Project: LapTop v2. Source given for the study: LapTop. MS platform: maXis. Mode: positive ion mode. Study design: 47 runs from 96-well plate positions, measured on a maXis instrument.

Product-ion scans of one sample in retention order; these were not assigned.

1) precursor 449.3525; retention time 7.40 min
Very strong [above 70% of base peak]	61.9088; 97.9345; 114.8492; 116.8698; 122.0203; 134.1106; 189.1239; 213.0456; 250.0914; 313.3688; 315.8519; 361.8531; 365.7256; 410.3154; 413.3259; 425.4818; 437.0778; 447.4153
Strong [30-70%]	136.0868; 209.1395; 227.1816; 319.2538

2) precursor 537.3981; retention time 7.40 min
Very strong [above 70% of base peak]	535.3650
Strong [30-70%]	181.0355; 281.1316
Medium [10-30%]	105.0655; 107.0891; 109.0323; 160.0921; 161.0951; 163.1485; 171.1357; 179.0955; 196.0921; 226.1169; 263.0641; 291.1919; 361.1876; 361.2821; 367.3436; 433.4518; 441.3119; 448.3033; 534.3865

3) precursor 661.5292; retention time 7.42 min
Very strong [above 70% of base peak]	659.4492
Strong [30-70%]	659.7610
Medium [10-30%]	121.1018; 123.0793; 129.0764; 162.1317; 207.1372; 267.1212; 279.1656; 305.1721; 316.1798; 333.1676; 363.2145; 409.1852; 412.8211; 418.3139; 543.3238; 581.3499; 599.4139; 658.4304; 658.9116; 659.8005

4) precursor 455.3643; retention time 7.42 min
Very strong [above 70% of base peak]	103.0517; 107.0872; 121.1012; 131.0927; 151.1454; 159.1209; 161.1483; 169.1102; 183.1179; 184.8956; 191.0048; 197.1240; 206.9970; 213.0865; 213.1678; 257.1696; 375.9152; 397.3250; 398.3245; 401.2270
Strong [30-70%]	139.0654; 212.0862

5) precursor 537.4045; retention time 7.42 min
Very strong [above 70% of base peak]	535.3608
Medium [10-30%]	105.0739; 107.0831; 107.1139; 111.0768; 131.0957; 159.1075; 173.0925; 201.1283; 224.0991; 225.1121; 267.1927; 281.1299; 282.1238; 295.8202; 313.2547; 356.2766; 367.1039; 402.2712; 422.2520; 424.2034; 509.8339

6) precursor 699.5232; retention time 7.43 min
Very strong [above 70% of base peak]	401.2279
Strong [30-70%]	696.4719; 697.4665
Medium [10-30%]	109.1134; 153.0878; 163.0776; 179.1196; 231.1373; 286.1764; 297.6837; 313.2714; 361.0142; 439.0761; 443.2487; 483.3744; 527.3926; 585.3941; 674.7621; 685.9307; 687.4563; 695.4578; 695.7662

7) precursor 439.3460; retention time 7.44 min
Very strong [above 70% of base peak]	123.0771; 129.0605; 298.2433; 325.0970
Strong [30-70%]	107.0728; 107.9822; 111.0433; 125.0595; 132.0530; 154.0859; 160.1149; 191.1477; 201.1565; 261.0813; 295.2971; 326.2957; 333.1927; 342.3107; 370.4491; 398.3126; 408.0230; 437.3544

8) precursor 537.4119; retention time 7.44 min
Very strong [above 70% of base peak]	535.3776; 535.4091
Strong [30-70%]	109.1030; 121.1018; 132.0530; 133.0879; 154.9957; 162.0178; 201.1581; 233.1521; 241.1507; 256.1629; 313.2706; 316.7895; 327.2885; 337.2888; 417.6756; 447.3653; 489.2906; 519.3792; 522.4700; 534.3844

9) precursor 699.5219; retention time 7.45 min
Very strong [above 70% of base peak]	401.2300; 697.4677
Strong [30-70%]	402.2338; 696.4738
Medium [10-30%]	166.0956; 171.0951; 186.2255; 187.0895; 399.2238; 401.2757; 404.2359; 447.2643; 475.8333; 587.6672; 685.1693; 693.1984; 694.5102; 695.4714; 695.9393; 697.0726; 697.1945; 697.9531

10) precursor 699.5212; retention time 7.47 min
Very strong [above 70% of base peak]	401.2306; 697.4578
Strong [30-70%]	226.9518; 227.1314; 245.1459; 402.2323; 587.3856; 695.4656; 696.4689
Medium [10-30%]	108.0936; 173.1174; 379.2575; 399.2361; 427.2284; 510.2688; 513.3770; 559.4041; 633.4138; 634.4526; 674.4927; 695.1674; 697.9448

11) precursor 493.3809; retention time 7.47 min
Very strong [above 70% of base peak]	453.3349
Strong [30-70%]	181.0831; 313.2713; 491.3565
Medium [10-30%]	97.0646; 109.0974; 117.0655; 121.1082; 125.0238; 142.9829; 165.0846; 201.1241; 238.1060; 293.2398; 319.7264; 373.4477; 377.2966; 405.2916; 419.1638; 437.2190; 454.3612; 491.5239

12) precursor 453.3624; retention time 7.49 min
Very strong [above 70% of base peak]	171.1160; 174.1380; 191.0652; 451.3238
Strong [30-70%]	45.0126; 95.0805; 96.0018; 109.1015; 121.0996; 157.1021; 161.1356; 175.1500; 176.1486; 181.1159; 185.1369; 190.1633; 201.1681; 211.1431; 263.1934; 302.1607; 315.2227; 338.9707

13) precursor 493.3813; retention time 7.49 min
Very strong [above 70% of base peak]	453.3315
Medium [10-30%]	453.2307; 454.3350; 491.3584
Weak [below 10%]	93.0726; 113.0344; 121.1018; 141.0871; 151.0109; 154.9560; 166.1237; 175.1497; 195.0867; 210.1191; 282.2407; 313.2846; 322.2350; 323.2281; 378.3252; 414.3416; 454.3940; 455.3851

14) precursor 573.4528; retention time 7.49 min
Very strong [above 70% of base peak]	571.4076
Medium [10-30%]	144.0002; 153.0042; 171.0656; 177.0868; 195.0383; 227.9227; 228.1449; 233.1163; 261.1424; 273.2498; 297.1727; 315.1203; 365.3011; 453.4043; 473.7836; 506.3444; 525.8389; 533.0179; 539.3421; 570.8494; 571.5956

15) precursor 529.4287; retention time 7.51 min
Very strong [above 70% of base peak]	527.3995
Strong [30-70%]	227.1788; 261.1906; 276.1899; 450.3186
Medium [10-30%]	105.0698; 108.0566; 116.0566; 141.0564; 148.1242; 154.9857; 161.1255; 170.1099; 177.1159; 189.1733; 347.3104; 391.1930; 427.3630; 485.3104; 515.1324; 525.8618; 526.4366

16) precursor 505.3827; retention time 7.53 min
Very strong [above 70% of base peak]	249.1082
Strong [30-70%]	91.0539; 105.0677; 135.0787; 165.0949; 167.0733; 213.0863; 223.1320; 224.0930; 254.2440; 273.0755; 321.2549; 342.0860; 357.7492; 418.2567; 419.2822; 425.1784; 448.1265; 465.3762; 493.3510; 502.3671; 503.3198

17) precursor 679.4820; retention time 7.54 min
Very strong [above 70% of base peak]	423.1972; 505.3518; 677.4574
Strong [30-70%]	211.0968; 227.1228; 424.1996; 491.3367; 492.3392; 506.3554; 676.4576; 677.4396
Medium [10-30%]	92.0586; 209.1108; 213.1149; 289.2355; 470.3477; 603.4277; 617.4178; 674.8959; 675.4679; 677.7610; 677.9490

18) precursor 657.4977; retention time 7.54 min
Very strong [above 70% of base peak]	227.1250
Strong [30-70%]	125.0966; 157.0907; 171.0989; 213.1097; 231.1371; 359.2227; 383.2027; 401.2204; 465.3505; 469.3511; 543.3617; 639.4493; 640.4593; 655.4326
Medium [10-30%]	97.0988; 123.1145; 305.1570; 373.1790; 375.2318; 562.0366; 655.9257

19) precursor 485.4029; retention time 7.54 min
Very strong [above 70% of base peak]	167.1102; 483.3158; 483.3608
Strong [30-70%]	107.0881; 149.0952; 191.1094; 330.2009; 344.1783
Medium [10-30%]	123.1123; 133.0052; 166.1288; 168.1186; 201.1732; 209.1187; 211.2412; 294.2351; 303.0565; 327.2912; 368.3162; 469.9087; 480.7341; 482.3793

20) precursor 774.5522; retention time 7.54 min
Very strong [above 70% of base peak]	771.4988; 772.5247
Strong [30-70%]	397.3284; 447.3228; 505.3378; 771.8329; 772.0993; 772.1675; 773.0278
Medium [10-30%]	214.1530; 287.0751; 287.1290; 351.2106; 417.2487; 460.2511; 573.5128; 599.3566; 714.3517; 756.7314; 757.0049; 771.7070; 772.8224

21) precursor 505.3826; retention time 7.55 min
Very strong [above 70% of base peak]	110.8862; 117.0656; 167.0735; 169.0999; 223.1308; 249.1078; 318.8173; 355.2874; 377.2778; 379.2719; 503.3665
Strong [30-70%]	95.0824; 145.0210; 149.0963; 225.0736; 228.0459; 251.1174; 313.2700; 335.1193; 393.0556; 401.3186; 405.2841

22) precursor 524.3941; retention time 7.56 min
Very strong [above 70% of base peak]	521.3821
Strong [30-70%]	253.1402; 483.3399; 486.3436; 522.3815
Medium [10-30%]	151.0818; 165.0899; 179.1073; 181.1282; 185.0172; 196.0979; 313.2721; 364.2085; 387.3011; 388.2683; 392.2950; 449.3685; 467.2231; 468.2853; 492.3185; 522.4327; 522.7623

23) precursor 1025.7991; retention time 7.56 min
Very strong [above 70% of base peak]	505.3499; 561.3776
Strong [30-70%]	147.0853; 148.0855; 184.0744; 249.1021; 343.1942; 489.2435; 506.3477; 507.3494; 547.3655; 558.3857; 562.3608; 563.3712; 589.4001; 593.3888; 608.3582; 725.4472; 982.9550; 1022.6260; 1023.6113; 1023.6891

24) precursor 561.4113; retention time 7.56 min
Very strong [above 70% of base peak]	249.1104; 305.1358
Strong [30-70%]	250.1138
Medium [10-30%]	163.1160; 209.1215; 233.1147; 263.1561; 277.1335; 305.6690; 306.1385; 321.2363; 393.2567; 475.2089; 524.3581; 559.3428; 559.3991
Weak [below 10%]	58.9884; 123.0462; 159.1201; 212.9559; 233.0823; 295.9331

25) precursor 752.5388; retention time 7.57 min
Very strong [above 70% of base peak]	749.4897; 750.4951
Strong [30-70%]	353.3046; 505.3439; 748.5182; 749.4239; 751.0004
Medium [10-30%]	325.1989; 354.3077; 420.3500; 421.2249; 421.3241; 423.3236; 448.3627; 493.3575; 633.4496; 664.4296; 711.4109; 747.0748; 748.9620; 750.4068; 750.7304

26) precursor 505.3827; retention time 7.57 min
Very strong [above 70% of base peak]	59.9576; 135.0011; 135.0842; 143.0020; 145.1047; 176.1618; 194.1091; 197.1044; 221.8779; 249.1120; 254.1141; 272.1891; 314.2757; 340.3524; 433.6509; 434.9397; 470.1719; 471.7168; 474.0346; 489.3753; 503.3362; 503.3767

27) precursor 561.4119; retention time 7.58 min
Very strong [above 70% of base peak]	249.1094
Strong [30-70%]	305.1315
Medium [10-30%]	145.1095; 207.9135; 209.1166; 219.1052; 250.1119; 270.2503; 306.1334; 349.2746; 368.2591; 404.8398; 475.3474; 494.3600; 524.3690; 525.8662; 558.3998; 559.3893; 559.7245
Weak [below 10%]	95.0029; 110.1210; 521.4295

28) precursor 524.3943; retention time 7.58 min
Very strong [above 70% of base peak]	521.3796
Strong [30-70%]	484.3406; 522.3776
Medium [10-30%]	53.0068; 97.0666; 111.0768; 146.8322; 165.0183; 201.1621; 207.1457; 223.7569; 271.0944; 273.0658; 327.2668; 372.1388; 459.3414; 480.3682; 483.3429; 514.3563; 522.3314

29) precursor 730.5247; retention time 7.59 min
Very strong [above 70% of base peak]	728.4940; 728.9990
Medium [10-30%]	449.2556; 661.3600; 727.4506; 727.5448
Weak [below 10%]	182.1235; 227.1268; 314.2762; 386.3115; 402.2791; 453.2511; 471.2554; 475.3344; 483.3692; 505.3413; 683.4591; 708.4833; 716.4345; 726.5254; 727.1190; 727.7459

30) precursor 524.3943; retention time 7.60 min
Very strong [above 70% of base peak]	521.3882; 522.3799
Strong [30-70%]	142.9396; 349.8536
Medium [10-30%]	108.0855; 145.1144; 163.1259; 171.1177; 181.1130; 189.1077; 189.1268; 210.1273; 221.2209; 285.2368; 290.0954; 297.2139; 315.2200; 358.1785; 397.3488; 402.9336; 497.1174; 508.3650

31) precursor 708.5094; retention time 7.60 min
Very strong [above 70% of base peak]	705.3823
Strong [30-70%]	706.3843
Medium [10-30%]	705.4561; 705.4917; 706.4779
Weak [below 10%]	158.9646; 219.1318; 231.0799; 325.2083; 453.2542; 469.3661; 505.3561; 549.3821; 594.2659; 630.8298; 679.4141; 680.7209; 704.1703; 704.4967; 704.6454; 705.5785; 706.1703

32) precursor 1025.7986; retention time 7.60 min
Very strong [above 70% of base peak]	505.3401; 561.3739; 1023.6967
Strong [30-70%]	200.1227; 209.1426; 262.0880; 329.1902; 351.2014; 463.3112; 531.3666; 547.3500; 563.3815; 605.3939; 619.4215; 653.4751; 686.4792; 728.5225; 729.4501; 747.4567; 1021.7360; 1022.4539; 1022.6537

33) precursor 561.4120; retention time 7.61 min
Very strong [above 70% of base peak]	263.1595; 559.3485; 559.4098
Strong [30-70%]	132.8471; 207.1000; 277.1392; 305.1362; 307.1659; 308.2298; 488.3418; 559.8538
Medium [10-30%]	192.1774; 248.9515; 251.1306; 296.2377; 460.2643; 493.3713; 505.4073; 512.4640; 524.3528; 543.4305; 558.4138

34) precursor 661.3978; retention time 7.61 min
Very strong [above 70% of base peak]	659.4652
Strong [30-70%]	541.4061
Medium [10-30%]	237.0764; 239.0820; 353.2146; 542.4138; 658.4584
Weak [below 10%]	107.0831; 142.9378; 183.1179; 209.0879; 243.1177; 289.1478; 333.1657; 359.2351; 383.2690; 391.2599; 409.2529; 417.2206; 487.3496; 581.3830; 632.4447

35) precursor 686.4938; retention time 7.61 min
Very strong [above 70% of base peak]	684.4529; 684.9568
Strong [30-70%]	209.0797; 683.4494
Medium [10-30%]	166.0930; 175.1340; 332.1916; 347.2271; 359.2213; 433.2195; 435.1874; 503.3370; 559.4142; 603.4540; 604.4396; 651.5245; 657.4156; 661.4446; 669.4368; 672.4500; 682.7570; 684.6323

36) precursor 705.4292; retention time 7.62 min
Very strong [above 70% of base peak]	703.4930
Strong [30-70%]	585.4311
Medium [10-30%]	287.1451; 402.2365; 586.4361; 587.4344; 701.4557; 701.5087; 701.5276; 702.4943
Weak [below 10%]	151.0299; 157.1001; 265.0986; 267.1684; 271.1141; 283.1128; 307.1553; 309.1387; 321.1302; 403.2403; 651.7223; 687.4406

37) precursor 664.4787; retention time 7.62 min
Very strong [above 70% of base peak]	661.3561
Strong [30-70%]	661.4689; 662.3611
Medium [10-30%]	660.4670; 662.4429; 662.4730
Weak [below 10%]	175.1339; 183.1017; 227.1278; 347.2103; 349.8573; 353.1906; 353.2306; 409.2538; 461.3655; 542.4017; 547.3582; 581.3918; 618.4792; 633.1497; 639.0377; 662.9315

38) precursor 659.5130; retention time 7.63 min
Very strong [above 70% of base peak]	541.4050; 657.4590
Strong [30-70%]	171.1003; 239.0879; 279.0858; 334.2133; 347.2152; 375.1989; 403.2090; 407.2339; 439.3928; 581.3971; 589.3942; 591.4255; 627.9959; 644.4072; 657.9101
Medium [10-30%]	261.1166; 343.2421; 387.2674; 519.3359; 542.4186

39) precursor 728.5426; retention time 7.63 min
Very strong [above 70% of base peak]	726.1349; 726.4652
Strong [30-70%]	184.9198; 346.1618; 387.2535; 413.2641; 451.2727; 483.3590; 489.3709; 619.4044; 647.4472; 647.4800; 649.4753; 659.4729; 664.4333; 664.9384; 665.4577; 724.4948; 725.4977; 725.8071; 726.2239; 726.5438

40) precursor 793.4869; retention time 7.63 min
Very strong [above 70% of base peak]	673.4857; 790.5229; 791.5354
Strong [30-70%]	98.9882; 155.1146; 195.0596; 229.1312; 249.1596; 295.1502; 311.1517; 375.2320; 479.2575; 539.3355; 629.3917; 674.4945; 675.4846; 697.1305; 734.9612; 735.5273; 777.4944; 789.5156; 791.5597

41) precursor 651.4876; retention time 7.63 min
Very strong [above 70% of base peak]	649.4273
Strong [30-70%]	649.9158
Medium [10-30%]	123.0881; 146.9879; 191.1477; 211.0986; 234.1065; 337.1667; 375.1971; 491.3289; 534.3837; 585.4232; 648.4466; 648.9349; 649.1409; 649.5629; 649.7627
Weak [below 10%]	161.0675; 233.1551; 253.1482; 316.9417; 393.1975

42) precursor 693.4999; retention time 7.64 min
Very strong [above 70% of base peak]	505.3484
Strong [30-70%]	211.0936; 227.1288; 437.2111; 664.4305; 691.4743
Medium [10-30%]	125.0955; 171.1000; 415.2266; 438.2126; 483.3668; 506.3529; 690.4796
Weak [below 10%]	107.0868; 189.1157; 228.1310; 249.1043; 353.2365; 401.2288; 484.3702; 507.3529; 689.4849

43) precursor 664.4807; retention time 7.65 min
Very strong [above 70% of base peak]	661.3588; 661.4591
Strong [30-70%]	660.4752; 662.4670; 662.4758
Medium [10-30%]	221.1195; 347.2129; 531.3596; 559.3714; 561.3438; 605.4086; 606.7059; 620.4090; 646.6703; 647.4316; 648.0162; 655.9728; 660.4203; 661.5975; 662.3568; 662.9329; 662.9409

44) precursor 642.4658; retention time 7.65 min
Very strong [above 70% of base peak]	317.1698
Strong [30-70%]	124.0851; 144.0797; 293.1378; 318.1770; 328.1696; 357.1214; 387.2084; 453.3551; 507.3355; 507.3644; 508.3797; 531.6824; 605.4469; 626.1729; 629.5796; 630.9891; 631.7536; 638.9116; 639.4291; 640.4440; 640.5043

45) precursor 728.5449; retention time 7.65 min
Very strong [above 70% of base peak]	642.4243; 664.4459; 664.9308; 725.4803; 726.4669; 726.5144
Strong [30-70%]	155.1045; 346.1622; 483.3638; 484.3713; 521.4065; 593.2493; 665.4435; 681.4365; 694.7589; 712.4492; 712.9662; 714.6653; 723.9881; 725.9607; 726.7769; 726.9501

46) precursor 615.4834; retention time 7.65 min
Very strong [above 70% of base peak]	613.4095
Strong [30-70%]	102.0686; 115.9473; 124.1183; 183.1069; 252.1271; 285.1679; 301.1714; 315.1600; 317.1770; 320.6589; 359.1777; 361.2010; 363.2147; 413.2774; 487.3891; 525.2870; 525.5559; 583.9271; 602.8621; 613.4505
Medium [10-30%]	113.0661

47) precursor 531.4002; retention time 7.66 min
Very strong [above 70% of base peak]	529.3904
Strong [30-70%]	109.0614; 124.0806; 155.0698; 196.0838; 201.1366; 212.2106; 264.1587; 289.1374; 345.2157; 349.1916; 349.2956; 383.2609; 488.3725; 529.3491
Medium [10-30%]	90.9742; 152.0536; 233.1176; 249.1552; 250.1575; 332.1877; 418.7611

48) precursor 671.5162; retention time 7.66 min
Very strong [above 70% of base peak]	227.1275; 397.2182
Strong [30-70%]	125.0947; 171.1019; 398.2293; 417.2200; 483.3678; 669.4783
Medium [10-30%]	97.1000; 189.1115; 361.1574; 395.3057; 401.2296; 415.2271; 419.2382; 484.3736; 557.3812; 642.4246; 653.4653; 668.5164; 669.4268; 669.4650

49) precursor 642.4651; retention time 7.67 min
Very strong [above 70% of base peak]	317.1744
Strong [30-70%]	640.4550
Medium [10-30%]	137.0978; 155.1070; 223.8312; 261.1135; 318.1754; 319.2291; 331.1890; 347.2249; 387.2141; 389.1856; 477.3107; 485.3563; 489.3708; 577.3929; 620.7452; 621.0515; 639.3730; 639.4340; 640.4074; 640.9122

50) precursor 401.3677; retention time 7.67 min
Very strong [above 70% of base peak]	95.0861; 175.1471; 383.3335
Strong [30-70%]	105.0688; 109.0972; 121.1023; 131.0851; 157.1008; 159.1165; 161.0978; 171.1211; 173.0941; 173.1334; 175.1127; 176.1176; 183.1129; 185.1331; 201.1639; 285.2553; 303.2702; 365.3226; 366.3246

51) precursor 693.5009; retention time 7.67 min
Very strong [above 70% of base peak]	691.4700
Strong [30-70%]	437.2176; 505.3502; 689.4558; 690.4669
Medium [10-30%]	153.0927; 171.0993; 211.0928; 227.1276; 249.1097; 347.2274; 377.2304; 381.2160; 383.2239; 399.2153; 401.2259; 433.2244; 438.2140; 483.3845; 506.3562; 689.5215; 689.6986

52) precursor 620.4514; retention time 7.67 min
Very strong [above 70% of base peak]	617.4339; 618.4382
Strong [30-70%]	347.2267; 617.3738; 618.3347; 618.9131
Medium [10-30%]	319.1846; 325.2117; 331.2208; 336.1902; 337.1622; 359.2781; 361.1964; 363.2096; 366.1595; 428.3665; 465.8226; 493.3513; 549.3707; 575.4147; 584.6379; 616.4492

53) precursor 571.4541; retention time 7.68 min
Very strong [above 70% of base peak]	287.1577; 315.1598; 318.1783
Strong [30-70%]	83.9805; 111.0474; 140.1038; 157.1320; 161.0674; 162.1393; 165.0873; 233.0761; 249.0957; 286.2907; 289.1342; 333.1905; 345.2070; 354.2076; 379.1959; 429.2712; 550.8446; 568.4269; 569.3863

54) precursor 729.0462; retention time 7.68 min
Very strong [above 70% of base peak]	727.4758
Strong [30-70%]	329.2409; 726.2254; 726.4709
Medium [10-30%]	89.0836; 231.0888; 261.0973; 268.1947; 268.9410; 269.1367; 317.1778; 401.2261; 407.3403; 445.3203; 643.9427; 649.4042; 664.9394; 713.1832; 716.8469; 724.6872; 725.5047; 726.7740

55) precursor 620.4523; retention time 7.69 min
Very strong [above 70% of base peak]	617.4382
Strong [30-70%]	618.4337
Medium [10-30%]	123.0440; 135.1097; 157.1021; 349.1695; 361.1914; 363.1750; 368.2109; 399.0152; 416.2827; 417.2083; 437.9766; 455.3649; 495.7792; 520.1135; 551.3772; 576.5459; 591.3849; 605.1985; 617.3243; 618.9052

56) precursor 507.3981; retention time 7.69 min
Very strong [above 70% of base peak]	195.0983; 313.2757
Strong [30-70%]	251.1214; 505.3432
Medium [10-30%]	67.8941; 121.1061; 151.1502; 159.1827; 170.0865; 239.2390; 251.1452; 251.1714; 265.2103; 279.9269; 311.2956; 314.2748; 335.2574; 359.1990; 364.2176; 489.3340; 504.3861; 505.4052

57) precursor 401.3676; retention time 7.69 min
Very strong [above 70% of base peak]	109.1019; 145.1024; 175.1106
Strong [30-70%]	95.0877; 105.0703; 107.0475; 135.1180; 159.1165; 161.0933; 171.1118; 173.0977; 185.1280; 211.1428; 215.1456; 217.1873; 252.1904; 257.1855; 300.1384; 355.3414; 365.3177; 383.3281; 384.3544

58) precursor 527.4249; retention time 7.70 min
Very strong [above 70% of base peak]	341.2971; 524.3681; 525.3632
Strong [30-70%]	125.0995; 145.0664; 151.1135; 155.0724; 189.0885; 191.0844; 201.1282; 227.1308; 228.1299; 229.1612; 241.9029; 261.1488; 291.3023; 335.1301; 358.3590; 417.7121; 471.2678; 485.3716; 492.5036

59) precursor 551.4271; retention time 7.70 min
Very strong [above 70% of base peak]	549.3754
Medium [10-30%]	211.0914; 341.2994; 415.2741; 416.2809
Weak [below 10%]	151.0818; 209.0782; 235.0933; 266.1243; 285.2453; 423.2905; 441.3123; 446.2303; 465.2006; 469.7021; 475.3604; 477.3456; 483.3365; 505.6754; 517.3869; 533.3685; 548.3924

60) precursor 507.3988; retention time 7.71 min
Very strong [above 70% of base peak]	505.3503
Strong [30-70%]	195.1011; 251.1233; 313.2772; 327.2758
Medium [10-30%]	107.0954; 109.0987; 135.0588; 137.0049; 159.0748; 170.9941; 229.1402; 235.9875; 252.1335; 316.7574; 335.2465; 347.1546; 371.4179; 414.8395; 450.3225; 462.3227; 486.7349
